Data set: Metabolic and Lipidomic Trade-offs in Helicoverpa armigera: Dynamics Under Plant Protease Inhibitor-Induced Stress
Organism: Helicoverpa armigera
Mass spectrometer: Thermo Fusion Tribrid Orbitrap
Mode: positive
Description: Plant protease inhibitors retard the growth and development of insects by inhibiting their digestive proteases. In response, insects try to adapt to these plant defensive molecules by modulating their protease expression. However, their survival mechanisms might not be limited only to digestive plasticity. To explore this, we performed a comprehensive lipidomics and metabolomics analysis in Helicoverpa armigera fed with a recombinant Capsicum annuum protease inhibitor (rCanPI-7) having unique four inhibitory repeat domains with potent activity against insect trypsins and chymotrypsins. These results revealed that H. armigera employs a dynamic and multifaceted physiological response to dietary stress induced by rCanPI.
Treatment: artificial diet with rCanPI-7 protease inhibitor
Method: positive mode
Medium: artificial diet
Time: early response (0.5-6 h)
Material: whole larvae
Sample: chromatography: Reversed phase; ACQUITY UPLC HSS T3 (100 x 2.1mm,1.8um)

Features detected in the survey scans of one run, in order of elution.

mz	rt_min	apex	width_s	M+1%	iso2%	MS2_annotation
258.108	0.61	5.4e6	7	8	1
296.064	0.64	3.0e6	9	8	7
277.103	0.67	4.1e6	9	11	7
285.098	0.67	1.9e6	9	15	7
262.236	0.76	2.7e6	9	16	-
533.322	0.76	1.3e6	9	27	5
290.267	0.85	6.9e6	9	17	-
552.326	0.85	2.8e6	9	29	3
365.170	0.85	1.6e6	11	22	7
348.272	0.85	1.5e6	9	18	-
367.186	0.88	1.9e6	13	19	7
443.309	0.88	1.6e6	11	23	4
369.201	0.92	4.1e6	13	19	7
443.230	0.92	3.8e6	9	30	5
466.313	0.92	1.3e6	9	26	-	glycocholic acid, C26H43NO6 [M+H]+
425.133	0.95	6.2e6	11	26	7
425.298	0.95	3.9e6	11	26	4	C23H41N2O5+
404.204	0.95	2.4e6	9	23	3	C22H30NO6+
387.178	0.98	1.0e7	9	24	3
353.227	0.98	3.0e6	13	18	-
313.235	0.98	2.1e6	13	18	-	C18H33O4+
534.316	1.01	6.0e6	9	28	-
295.225	1.01	4.2e6	13	20	-	C18H31O3+
518.321	1.01	1.3e6	9	26	4	LPC 18:3, C26H48NO7P [M+H]+
536.331	1.04	6.0e6	11	28	5
393.283	1.07	3.7e6	11	24	-
376.257	1.07	2.3e6	11	21	4
274.272	1.10	5.8e8	11	17	1
318.298	1.10	5.2e7	9	20	1
415.209	1.10	1.8e6	12	25	5
340.280	1.10	1.6e6	9	21	-
362.324	1.10	1.5e6	9	23	-
274.264	1.13	3.5e6	11	16	-
274.265	1.13	2.5e6	12	21	-
296.254	1.13	1.9e6	11	18	-
272.257	1.27	8.1e6	9	17	-	C16H34NO2+
254.246	1.27	1.3e6	9	15	-	C16H32NO+
425.298	1.30	4.8e6	11	25	3
290.267	1.30	3.3e6	11	17	-
256.262	1.30	2.3e6	11	19	-
595.284	1.30	2.1e6	13	33	6
407.288	1.30	1.7e6	13	26	4	FA 18:3 amide of glutamine, C23H38N2O4 [M+H]+
447.280	1.30	1.4e6	13	27	4
335.256	1.30	1.4e6	13	24	-
288.288	1.33	6.2e6	16	19	2
297.240	1.33	4.5e6	13	19	-	C18H33O3+
520.264	1.33	3.5e6	14	27	4	C24H43NO9P+
353.206	1.33	2.4e6	13	19	7
277.214	1.33	1.8e6	22	19	-	C18H29O2+
337.233	1.36	1.3e7	13	19	2
335.217	1.36	5.6e6	16	20	2
279.230	1.36	4.6e6	13	19	2
351.191	1.36	2.7e6	16	20	8
313.235	1.36	2.4e6	13	21	-	C18H33O4+
286.309	1.36	2.3e6	11	19	-
315.251	1.36	1.5e6	13	20	-
392.252	1.39	1.9e6	11	-	-	C21H34N3O4+
330.262	1.45	1.3e6	20	20	-	C18H36NO4+
492.305	1.51	3.6e6	14	26	4
538.347	1.54	1.3e6	14	28	-	C26H52NO8P [M+H]+
346.329	1.60	1.4e7	11	21	2
302.303	1.63	1.8e8	11	20	2
427.314	1.63	2.1e6	13	21	-
597.300	1.66	7.2e6	18	30	6
337.271	1.66	5.0e6	16	23	2
542.321	1.66	5.0e6	14	32	6
579.289	1.66	3.1e6	22	31	-
854.547	1.66	1.7e6	11	55	-
449.296	1.66	1.6e6	9	29	-	C23H42N2NaO5+
518.321	1.69	2.5e8	13	29	5
522.279	1.69	2.6e7	18	27	4
556.277	1.69	3.3e6	18	24	6
819.617	1.69	2.4e6	7	41	12
1035.635	1.69	1.8e6	9	58	17
478.290	1.69	1.3e6	13	25	5
476.274	1.72	5.4e7	14	25	4	LPE 18:3, C23H42NO7P [M+H]+
540.303	1.72	1.4e7	18	27	5
993.588	1.72	3.2e6	13	57	16
335.256	1.72	2.2e6	13	22	-
518.303	1.72	1.9e6	11	18	-
951.541	1.72	1.5e6	11	56	16
997.547	1.72	1.3e6	14	50	16
498.256	1.75	2.0e6	18	28	5	C23H42NO7P [M+Na]+
258.277	1.78	4.6e6	13	17	2
856.562	1.78	2.4e6	13	54	16
468.305	1.81	1.1e7	11	27	3	LPC 14:0, C22H46NO7P [M+H]+
478.318	1.81	2.9e6	11	35	7
407.288	1.81	2.3e6	13	24	3	FA 18:3 amide of glutamine, C23H38N2O4 [M+H]+
506.321	1.84	2.4e6	13	31	5	LPC 17:2, C25H48NO7P [M+H]+
480.305	1.84	1.5e6	13	27	-
357.272	1.87	4.5e6	13	21	2	Gln-C14:0, C19H36N2O4 [M+H]+
379.254	1.87	1.5e6	13	20	-
300.288	1.96	2.4e6	11	19	-
494.321	2.00	2.4e7	13	26	4
516.303	2.00	2.7e6	11	24	-
393.259	2.00	1.8e6	17	21	3
316.319	2.06	2.4e6	13	18	2	C19H42NO2+
277.214	2.09	3.6e6	15	20	2	C18H29O2+
317.207	2.09	3.2e6	11	21	2
295.225	2.09	2.3e6	15	21	-	C18H31O3+
349.233	2.09	1.7e6	15	22	-
351.248	2.12	5.1e6	9	22	-
311.256	2.12	1.5e6	15	-	-	C19H35O3+
485.287	2.15	1.7e6	9	-	-	C29H41O6+
558.292	2.18	6.4e6	7	31	-
836.536	2.18	3.9e6	5	-	-
383.288	2.18	1.6e6	13	41	-	C21H39N2O4+
542.318	2.21	3.9e7	7	31	4	C26H50NO7P [M+Na]+
1062.651	2.21	6.2e6	7	-	-
482.321	2.21	2.7e6	17	31	-
1062.150	2.21	2.2e6	5	-	-
802.484	2.21	1.4e6	7	-	-
502.326	2.24	3.1e6	17	28	-
520.367	2.24	2.5e6	17	22	-
521.316	2.24	2.4e6	21	-	-
1050.652	2.24	1.6e6	14	-	-
520.337	2.27	1.2e9	21	28	5
1039.666	2.27	8.3e7	14	62	20
520.319	2.30	1.0e7	21	31	4
520.307	2.30	3.2e6	14	26	13
599.315	2.30	1.6e6	17	36	-	C27H51O12P [M+H]+
478.290	2.33	1.9e8	19	25	4
997.619	2.33	3.9e7	14	57	17
955.573	2.33	1.5e7	12	50	13
337.271	2.33	8.8e6	14	21	3
520.301	2.33	1.3e6	16	-	-
520.327	2.36	1.4e7	19	-	-
524.294	2.38	5.5e6	24	29	5	C24H46NO9P [M+H]+
424.339	2.44	9.9e6	16	27	4	C25H46NO4+
409.303	2.47	3.6e7	14	24	3	C23H41N2O4+
504.320	2.47	1.2e7	30	37	4
950.615	2.50	2.4e6	16	52	17
500.272	2.53	2.3e6	37	-	-
487.294	2.53	2.3e6	30	26	5
508.336	2.56	2.4e6	14	26	3
1019.601	2.56	2.4e6	33	61	-
431.285	2.59	2.8e6	21	25	4	C23H40N2NaO4+
374.360	2.64	5.3e6	12	25	3	C22H48NO3+
849.664	2.67	1.7e6	11	49	14
330.334	2.70	8.4e7	14	22	2	C20H44NO2+
838.552	2.76	1.4e6	14	49	-
284.329	2.88	2.4e6	16	20	2
496.337	2.94	1.7e8	13	27	5	C24H51NO7P+
814.552	2.94	3.4e6	13	51	11
534.292	2.94	2.4e6	14	23	6
286.308	2.94	2.4e6	16	19	2
518.319	2.97	1.9e7	16	26	-
1013.648	2.97	2.3e6	11	56	-	C48H100N2NaO14P2+
991.666	2.97	1.6e6	9	57	18	C48H101N2O14P2+
496.316	2.97	1.3e6	13	23	-
496.320	2.97	1.3e6	11	23	-
356.350	3.03	2.0e7	18	24	3
400.339	3.18	7.5e6	13	25	3	CAR 16:0, C23H45NO4 [M+H]+
385.303	3.18	6.8e6	14	23	3	Gln-C16:0, C21H40N2O4 [M+H]+
407.285	3.18	1.4e6	13	21	-
612.321	3.21	1.5e6	9	29	-
544.334	3.24	3.1e7	38	30	4	C26H52NO7P [M+Na]+
560.308	3.24	2.8e6	34	32	6
805.006	3.24	2.0e6	18	77	-
1039.663	3.24	1.8e6	14	58	-
522.352	3.27	5.9e8	18	29	5	C26H53NO7P+
1065.679	3.27	8.5e6	16	61	16
504.342	3.27	1.4e6	14	35	-
1043.697	3.30	2.3e7	12	58	20	C52H105N2O14P2+
522.343	3.30	1.1e7	16	19	-
522.330	3.30	4.4e6	14	32	-
1017.682	3.30	3.8e6	14	53	19
454.290	3.30	3.0e6	14	23	-	LPE 16:0, C21H44NO7P [M+H]+
1001.650	3.33	9.2e6	14	52	16
480.305	3.36	5.5e7	16	26	4	LPE 18:1, C23H46NO7P [M+H]+
339.287	3.36	3.0e6	16	23	3	C21H39O3+
1023.632	3.36	2.4e6	16	48	18
959.604	3.36	1.9e6	12	54	14
522.323	3.36	1.3e6	18	28	-
502.288	3.42	2.1e6	30	21	4	C23H46NNaO7P+
426.355	3.51	1.7e7	16	26	4	CAR 18:1, C25H47NO4 [M+H]+
277.214	3.51	1.4e6	9	21	-	C18H29O2+
411.319	3.57	9.6e6	16	26	3	C23H43N2O4+
309.240	3.57	4.2e6	22	20	2
433.301	3.57	1.9e6	14	26	4
485.287	3.66	2.9e7	16	31	5	C29H41O6+
502.313	3.66	2.4e7	16	32	-	C29H44NO6+
1006.632	3.66	6.4e6	13	63	20
1028.614	3.66	4.0e6	14	67	23
337.199	3.66	1.3e6	16	24	-	C19H29O5+
507.269	3.69	9.0e6	45	32	6
548.368	3.69	4.9e6	14	32	7
523.242	3.69	4.0e6	41	32	6
530.344	3.69	2.7e6	38	33	-
529.324	3.69	1.4e6	38	-	-
510.352	3.84	4.8e6	14	28	5
377.264	4.32	2.1e6	25	24	3
402.392	4.35	2.6e6	14	26	4
358.366	4.41	4.2e7	16	24	3	C22H48NO2+
534.449	4.44	2.6e6	14	38	7
311.256	4.68	4.5e6	13	21	2	C19H35O3+
279.230	4.68	1.5e6	13	21	2
314.340	4.74	1.3e6	16	20	3
315.251	4.80	2.3e7	14	19	2	Dibutyl sebacate, C18H34O4 [M+H]+
337.233	4.80	9.5e6	13	20	2
